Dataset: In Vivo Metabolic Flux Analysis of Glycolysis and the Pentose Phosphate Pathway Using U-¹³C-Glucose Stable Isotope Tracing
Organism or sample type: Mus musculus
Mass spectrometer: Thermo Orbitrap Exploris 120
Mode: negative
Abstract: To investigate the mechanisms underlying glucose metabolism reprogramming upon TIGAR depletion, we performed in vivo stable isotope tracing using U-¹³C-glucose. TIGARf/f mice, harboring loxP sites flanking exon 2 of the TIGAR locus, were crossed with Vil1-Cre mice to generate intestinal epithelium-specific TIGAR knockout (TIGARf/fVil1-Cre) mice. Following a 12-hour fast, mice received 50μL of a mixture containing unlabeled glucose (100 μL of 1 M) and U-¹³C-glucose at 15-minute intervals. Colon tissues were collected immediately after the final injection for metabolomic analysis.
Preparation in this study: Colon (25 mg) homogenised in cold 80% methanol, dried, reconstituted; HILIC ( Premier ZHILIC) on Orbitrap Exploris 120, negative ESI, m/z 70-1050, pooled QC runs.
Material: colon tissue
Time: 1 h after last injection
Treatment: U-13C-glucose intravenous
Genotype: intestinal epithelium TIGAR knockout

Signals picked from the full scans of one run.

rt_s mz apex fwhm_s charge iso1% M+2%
20 489.2774 3.4e6 2 1 32 -
20 473.2825 7.8e7 2 1 30 5
20 465.3044 1.7e7 1 1 31 6
20 439.3064 2.3e6 2 1 27 -
20 485.2825 1.3e8 2 1 32 5
20 374.2448 4.0e7 2 1 23 3
20 865.5022 3.5e7 2 1 56 29
20 841.5023 1.1e7 2 1 48 -
20 417.3221 9.0e6 2 1 25 4
20 843.5182 8.5e6 3 1 53 27
20 389.2908 7.3e6 2 1 24 -
20 437.2908 7.2e6 2 1 28 11
20 860.5346 6.9e6 2 1 54 11
20 463.2888 4.5e6 1 1 30 -
20 848.5340 3.1e6 1 1 52 -
21 205.1598 2.7e6 2 1 23 -
21 357.2798 1.3e7 2 1 30 -
21 333.2799 1.1e7 3 1 25 -
21 817.5026 1.1e7 3 1 52 -
21 359.2954 7.8e6 2 1 29 -
21 819.5186 7.3e6 3 1 49 25
21 221.1547 2.2e6 2 1 25 -
21 337.3112 2.2e6 2 1 28 -
21 309.2799 1.3e7 2 1 23 -
21 355.2642 6.0e6 2 1 36 -
21 793.5024 3.6e6 2 - - -
21 335.2955 3.4e6 2 - - -
21 795.5181 2.2e6 2 1 61 -
21 331.2643 1.2e8 3 1 27 3
21 223.0284 3.5e6 4 - - -
21 868.6065 3.1e6 4 1 63 19
21 866.5910 2.5e6 4 1 68 -
21 769.5025 2.2e6 2 1 42 -
22 283.2642 6.3e7 3 1 19 3
22 307.2642 4.7e7 3 1 19 3
22 747.5178 1.0e7 2 1 62 23
22 840.5758 9.0e6 5 1 62 -
22 295.2643 2.5e6 4 - - -
22 329.2486 7.2e7 3 1 26 2
22 816.5761 4.7e6 6 - - -
22 746.5131 3.9e6 3 - - -
22 818.5916 2.9e6 4 1 37 -
22 305.2486 3.9e8 4 1 21 2
22 327.2330 2.7e8 4 1 25 2
22 722.5129 4.0e6 3 1 70 -
22 790.5604 3.1e6 6 1 53 -
22 381.3375 2.3e6 2 - - -
23 281.2486 5.0e8 4 1 20 5
23 303.2330 3.6e8 4 1 20 3
23 259.2432 4.2e6 4 - - -
23 201.0710 3.7e6 4 - - -
23 335.1105 3.0e6 2 - - -
23 257.2398 2.8e6 4 - - -
23 302.2207 2.6e6 3 - - -
23 203.0866 1.1e7 3 - - -
23 814.5603 3.1e6 5 1 54 -
23 202.0788 1.8e7 4 1 17 -
23 817.5795 2.2e6 7 - - -
23 279.2330 2.7e8 4 1 20 3
23 255.2329 1.8e8 4 1 17 -
23 253.2173 1.1e8 3 - - -
23 277.2173 3.0e7 3 1 19 6
23 407.2567 1.5e7 2 1 22 -
23 301.2174 1.0e7 3 - - -
23 267.2330 7.3e6 4 1 22 -
23 435.2880 7.0e6 3 1 38 -
23 437.3036 4.4e6 2 - - -
23 299.2592 3.6e6 4 - - -
23 433.2723 2.6e6 3 - - -
23 388.2529 2.4e6 2 - - -
24 241.2173 9.0e6 3 1 26 -
24 254.2206 1.8e7 3 1 13 -
24 251.2017 4.3e6 3 - - -
24 362.2370 2.3e6 4 1 31 -
24 227.2017 3.2e7 2 1 15 -
24 409.2724 1.1e7 4 1 30 -
24 271.2279 6.0e6 4 - - -
24 203.0866 5.8e6 2 - - -
24 321.2434 2.2e6 4 - - -
25 225.1860 4.2e6 2 1 18 -
25 319.2279 3.5e6 4 - - -
25 171.1391 4.0e6 2 - - -
25 199.1703 2.7e6 1 - - -
26 223.1704 2.8e6 2 1 18 -
26 295.2279 2.9e6 3 - - -
26 297.2435 2.8e6 4 - - -
26 269.2122 2.3e6 4 1 20 -
26 199.1703 3.2e6 1 - - -
27 279.1966 2.5e6 3 1 25 -
27 528.2732 4.4e6 5 1 29 -
27 834.5290 2.4e6 6 - - -
27 455.3167 2.4e6 4 1 32 -
27 241.0731 3.2e6 2 1 14 -
28 565.3621 2.3e6 5 - - -
28 293.1758 4.0e6 2 1 19 -
28 215.0020 3.6e6 1 - - -
28 608.3935 3.5e6 5 1 27 -
28 602.3463 2.2e6 5 1 33 -
29 582.3776 5.4e7 6 1 32 6
29 555.2728 6.2e6 5 1 30 -
29 508.3408 4.6e6 5 - - -
29 885.5497 4.3e6 5 1 61 25
29 857.5183 2.3e6 5 1 48 -
29 239.1653 2.3e6 2 1 15 -
29 538.3514 2.2e6 6 1 34 -
29 580.3620 2.7e7 5 1 31 -
29 511.3041 2.5e6 5 1 25 -
30 568.3620 3.3e6 5 1 26 -
30 509.2885 3.1e6 5 1 30 -
31 187.0070 4.9e6 1 1 8 -
31 557.3557 2.8e6 4 1 19 -
31 540.3670 2.3e6 4 - - -
31 554.3462 1.5e8 5 1 29 6
31 537.3311 6.9e6 4 1 29 7
31 483.2728 2.9e7 4 1 25 -
31 462.2990 2.5e7 4 1 25 3
31 506.3251 4.5e6 5 1 28 6
32 480.3095 5.9e7 4 1 28 4
32 436.2833 3.8e7 3 1 23 3
32 578.3463 6.8e6 6 1 35 -
32 540.3307 5.0e6 4 1 30 9
32 500.2783 3.4e6 3 1 32 7
32 504.3096 3.4e6 3 1 24 -
32 460.2832 2.6e6 3 1 31 -
32 478.2939 5.7e7 2 1 26 4
32 552.3308 1.3e7 3 1 30 -
32 526.3151 8.9e6 2 1 24 9
32 464.3146 7.6e6 4 1 29 3
32 209.1547 4.5e6 2 1 13 -
32 206.0856 4.1e6 1 - - -
32 253.1445 2.7e6 1 1 15 -
32 466.2940 2.7e6 2 1 31 -
32 452.2782 4.0e7 2 1 23 3
32 438.2989 4.7e6 2 1 25 4
32 476.2782 4.6e6 3 1 29 -
32 389.2697 3.0e6 2 1 20 14
33 172.9914 3.5e7 1 1 5 4
33 450.2626 9.0e6 2 1 24 -
33 886.6176 2.3e6 2 1 56 17
33 134.0472 2.2e6 1 - - -
33 391.2853 6.0e7 2 1 27 4
33 524.2994 1.1e7 33 1 24 -
34 188.0387 8.5e6 4 1 7 5
34 242.1762 2.4e6 4 1 16 -
40 188.0387 2.4e6 3 - - -
47 111.0200 2.2e6 1 - - -
49 111.0200 3.7e7 3 1 7 1
55 223.0360 2.7e6 3 1 10 1
59 212.0023 2.7e6 2 1 9 4
65 134.0472 2.9e6 1 - - -
65 183.0663 2.5e6 3 1 10 1
66 134.0472 5.4e6 1 1 7 -
66 134.0472 5.5e6 2 1 6 -
69 407.2803 4.0e6 11 1 27 4
77 243.0622 4.0e7 3 1 12 2
77 279.0389 1.0e7 4 1 12 34
77 200.0564 5.6e6 3 1 11 3
77 306.0579 3.1e6 5 1 13 3
78 150.0231 5.4e6 3 1 6 5
79 135.0312 2.3e7 2 - - -
79 210.0078 2.3e6 3 1 5 -
79 194.0129 4.6e6 7 1 11 6
80 135.0313 3.6e7 4 1 6 -
81 293.0518 3.5e6 4 - - -
86 201.0255 2.2e6 3 - - -
88 201.0255 2.3e6 9 - - -
92 225.9266 2.2e6 1 - - -
92 243.8993 2.3e7 2 - - -
92 209.9490 2.3e7 2 1 0 15
92 245.8947 8.8e6 2 - - -
92 198.9043 8.7e6 2 - - -
92 244.8971 7.5e6 2 1 7 5
92 225.9266 3.0e6 1 - - -
92 210.9498 2.8e6 2 1 17 2
102 136.0074 2.7e6 1 - - -
104 163.0183 1.6e7 3 1 0 5
104 136.0074 1.3e7 2 1 3 4
105 136.0074 7.0e6 1 - - -
106 151.0261 5.0e7 3 1 7 -
106 108.0204 2.6e6 2 1 5 -
106 325.0416 2.4e6 2 1 13 1
110 557.1361 2.7e6 3 1 24 7
110 267.0735 6.4e7 3 1 13 2
110 535.1543 5.3e6 3 1 25 8
110 573.1101 2.2e6 3 1 27 6
119 164.0717 7.9e6 4 1 10 -
125 130.0873 8.4e6 1 - - -
126 364.2817 5.4e6 2 1 19 2
126 130.0874 4.7e7 2 1 6 -
127 130.0874 2.7e7 2 - - -
128 243.0623 5.4e6 2 1 10 1
136 166.0179 8.6e6 2 1 5 5
137 203.0826 4.8e6 4 1 12 1
138 130.0874 1.0e7 2 1 7 -
140 157.0367 2.8e6 3 1 5 -
140 178.0180 2.3e6 3 1 6 4
145 129.0194 2.6e6 1 - - -
147 129.0194 8.3e6 4 1 6 1
147 152.0023 2.8e6 1 - - -
147 191.0197 3.1e6 3 1 7 -
148 129.0194 8.3e6 1 1 6 1
148 282.0844 2.9e6 3 1 13 3
150 152.0023 6.2e7 3 1 3 5
150 128.0354 2.6e6 4 1 17 11
154 201.0255 5.4e6 35 1 12 14
156 89.0244 7.2e7 1 1 4 -
157 218.1034 6.8e6 2 1 10 1
157 89.0244 2.2e8 2 - - -
157 92.0344 4.7e7 1 - - -
157 190.0520 1.7e7 1 1 13 2
157 92.0345 6.6e7 2 1 0 1
157 221.0123 5.4e6 2 1 21 18
157 189.0556 4.8e6 3 1 11 46
158 187.0420 3.2e7 3 1 21 15
158 90.0278 2.7e7 2 1 7 2
158 186.0456 8.3e6 3 1 21 82
158 89.0244 2.1e8 2 1 0 8
158 92.0345 7.1e7 2 1 0 1
158 190.0520 1.6e7 2 1 13 8
158 224.0224 3.1e6 2 1 13 7
158 90.0278 2.6e7 3 1 7 2
158 89.0244 1.7e8 1 1 0 -
158 202.0788 2.4e6 3 1 14 -
160 254.9816 9.9e6 3 1 7 5
160 90.0278 9.6e6 2 - - -
160 89.0244 5.6e7 2 - - -
162 92.0345 7.2e6 2 - - -
164 124.9914 2.7e6 2 1 2 4
166 89.0244 9.9e6 9 - - -
169 116.0717 2.8e6 1 - - -
171 139.9846 2.2e6 2 1 3 8
171 116.0717 7.9e6 3 1 6 1
178 201.0255 9.0e6 31 1 12 14
179 189.0405 5.5e6 3 1 8 1
179 89.0244 3.6e6 1 - - -
180 114.0561 2.9e6 1 1 9 2
181 114.0561 5.0e6 3 1 10 -
185 180.0666 5.1e6 3 1 10 1
185 89.0244 3.1e6 3 - - -
189 89.0244 2.8e6 2 - - -
192 134.8948 3.5e6 1 - - -
193 136.8917 5.4e6 1 - - -
193 209.9490 1.7e7 1 1 14 15
194 182.9301 2.4e7 1 1 13 47
194 134.8947 1.9e7 5 - - -
194 226.9964 2.5e6 4 1 9 -
194 128.0354 2.2e6 2 1 13 -
194 135.8948 2.2e6 2 - - -
194 155.9111 1.6e7 3 1 15 84
194 163.8403 1.8e7 4 1 1 98
194 162.8425 1.5e7 4 1 1 85
194 167.8344 5.5e6 3 - - -
194 159.9055 3.0e6 2 1 7 7
195 128.8922 1.3e7 4 1 13 -
195 130.8893 1.5e7 3 1 11 39
195 92.9280 2.8e6 6 - - -
196 136.8917 4.7e6 2 - - -
196 322.1144 3.1e6 3 1 16 4
197 337.0443 2.4e6 3 1 11 3
199 89.0244 3.8e6 6 - - -
200 134.8947 1.3e7 3 - - -
200 128.8922 8.4e6 3 - - -
200 136.8917 4.1e6 2 - - -
201 130.8893 8.5e6 2 - - -
201 276.9316 2.5e6 8 - - -
202 92.9280 3.5e6 1 - - -
202 275.0539 2.2e6 9 1 12 36
202 155.9111 8.2e6 2 1 14 94
202 128.8922 8.1e6 2 - - -
202 136.8917 5.6e6 2 - - -
202 89.0244 4.1e6 4 - - -
202 92.9280 3.9e6 2 - - -
202 194.9058 3.0e6 2 - - -
203 165.8373 1.8e7 2 - - -
203 163.8403 1.8e7 2 - - -
203 162.8425 1.6e7 1 - - -
203 164.8394 1.4e7 3 - - -
203 167.8344 6.2e6 3 - - -
203 166.8351 5.4e6 3 - - -
203 194.9059 3.5e6 2 - - -
203 94.9251 3.3e6 2 - - -
203 168.8320 2.7e6 2 - - -
203 166.8366 2.4e6 4 - - -
203 182.9301 1.3e7 1 1 13 49
203 226.9964 3.2e6 2 1 7 34
203 135.8948 2.2e6 3 - - -
203 134.8947 2.1e7 4 - - -
203 209.9490 8.5e6 1 1 13 15
204 89.0244 3.5e6 2 - - -
205 89.0244 3.1e6 1 - - -
207 89.0244 3.6e6 5 - - -
208 141.0169 2.4e6 3 1 5 -
210 156.9908 1.0e8 4 1 4 8
210 352.9448 5.5e7 4 1 9 21
210 450.9218 3.6e7 4 1 11 29
210 254.9679 2.1e7 4 1 6 15
210 646.8758 2.1e7 4 1 16 43
210 548.8989 2.0e7 4 1 15 35
210 744.8529 1.2e7 4 1 17 51
210 842.8297 7.3e6 3 - - -
210 844.8279 4.2e6 3 1 20 26
210 940.8065 3.2e6 4 1 28 74
211 157.9942 4.0e6 2 - - -
214 141.0170 2.8e6 6 - - -
222 89.0244 2.2e6 2 - - -
223 89.0244 2.2e6 4 - - -
224 350.1092 4.7e6 4 1 17 5
228 124.0074 5.3e7 1 - - -
228 286.9779 3.8e6 2 1 5 6
228 126.0032 2.5e6 1 - - -
228 271.0040 2.3e6 2 1 4 -
229 167.0210 4.6e7 2 1 6 1
229 292.0358 3.9e6 2 1 8 5
229 266.9463 2.9e6 2 1 4 3
230 124.0074 1.7e8 1 - - -
230 126.0032 1.1e7 1 - - -
231 88.0404 1.9e7 2 - - -
231 79.9573 1.0e7 1 - - -
231 124.0074 3.7e8 3 1 2 5
231 88.0404 3.1e7 1 - - -
231 499.0514 5.9e6 3 1 9 21
231 630.1208 2.2e6 2 1 16 16
231 249.0220 1.3e7 3 1 4 9
231 374.0366 3.4e6 3 1 6 12
232 125.0068 3.0e6 3 - - -
232 88.0404 4.0e7 1 1 5 -
232 79.9573 1.2e7 2 - - -
232 145.0143 3.9e6 5 1 7 -
232 125.0107 7.6e6 2 - - -
232 112.0516 2.3e6 2 1 6 -
233 124.0074 3.6e8 2 1 0 -
233 88.0404 3.4e7 2 1 5 5
233 271.0035 3.5e7 1 1 4 9
233 277.0580 2.8e7 1 1 7 4
233 141.0165 1.7e7 1 - - -
233 235.0362 1.1e7 1 - - -
233 283.1129 8.7e6 1 1 8 -
233 91.0504 5.5e6 2 - - -
233 241.0911 5.2e6 1 1 15 -
233 208.9845 3.7e6 1 - - -
233 89.0436 3.2e6 2 1 5 -
233 199.0694 3.0e6 1 - - -
233 238.0463 2.6e6 1 - - -
234 170.0433 8.5e6 1 1 13 -
234 130.0621 7.7e6 2 1 4 -
234 212.0651 7.7e6 2 1 6 -
234 206.0103 7.5e6 2 1 5 4
234 416.0526 4.4e6 1 1 21 -
234 580.0588 3.9e6 1 1 22 13
234 334.0496 3.7e6 1 1 20 -
234 498.0557 3.7e6 1 1 23 12
234 540.0776 3.5e6 2 1 18 -
234 458.0744 3.4e6 2 1 10 -
234 376.0712 2.3e6 1 1 11 -
234 142.0203 1.1e7 1 - - -
234 622.0806 4.2e6 1 1 15 -
234 662.0620 3.6e6 1 1 30 12
234 452.0197 3.5e6 2 1 12 -
234 704.0837 3.4e6 1 1 23 -
234 616.0258 2.9e6 2 1 16 -
234 744.0650 2.8e6 1 1 35 -
234 370.0165 2.8e6 2 - - -
234 534.0227 2.7e6 2 1 16 -
234 786.0868 2.6e6 1 1 23 -
234 698.0287 2.5e6 2 1 21 -
235 124.0075 9.1e6 2 - - -
235 553.0371 6.1e6 4 - - -
235 143.0212 2.7e6 4 - - -
235 305.0231 2.1e8 5 1 9 -
235 223.0200 9.7e7 5 1 7 1
235 141.0169 3.0e8 3 - - -
235 961.0472 1.4e7 4 - - -
235 79.4492 5.1e6 2 - - -
235 1043.0499 4.2e6 4 - - -
236 387.0261 1.8e8 4 1 12 2
236 551.0323 1.7e8 4 1 16 -
236 469.0291 1.5e8 4 1 13 3
236 633.0352 1.3e8 4 1 19 5
236 715.0383 1.0e8 4 1 20 6
236 797.0414 4.2e7 4 1 23 6
236 879.0444 2.2e7 4 1 28 9
236 70.3376 6.4e6 4 - - -
236 200.0540 4.4e6 2 - - -
236 1002.0485 2.8e6 2 1 26 -
236 203.0866 3.7e6 5 - - -
236 962.0504 3.9e6 4 1 39 -
236 307.0271 3.1e6 5 - - -
236 142.0203 1.3e7 3 - - -
237 364.0602 2.4e6 4 1 20 -
237 141.0169 2.8e8 3 1 4 -
237 202.0788 5.5e6 5 1 17 -
237 610.0692 2.9e6 5 1 18 -
237 446.0632 3.7e6 5 - - -
237 528.0663 3.2e6 4 1 19 -
238 200.0540 7.0e6 4 1 8 -
238 118.0510 9.8e6 7 - - -
238 142.0202 9.5e6 1 - - -
238 692.0723 2.3e6 5 - - -
238 738.9996 2.3e6 7 - - -
238 124.0074 2.7e6 2 - - -
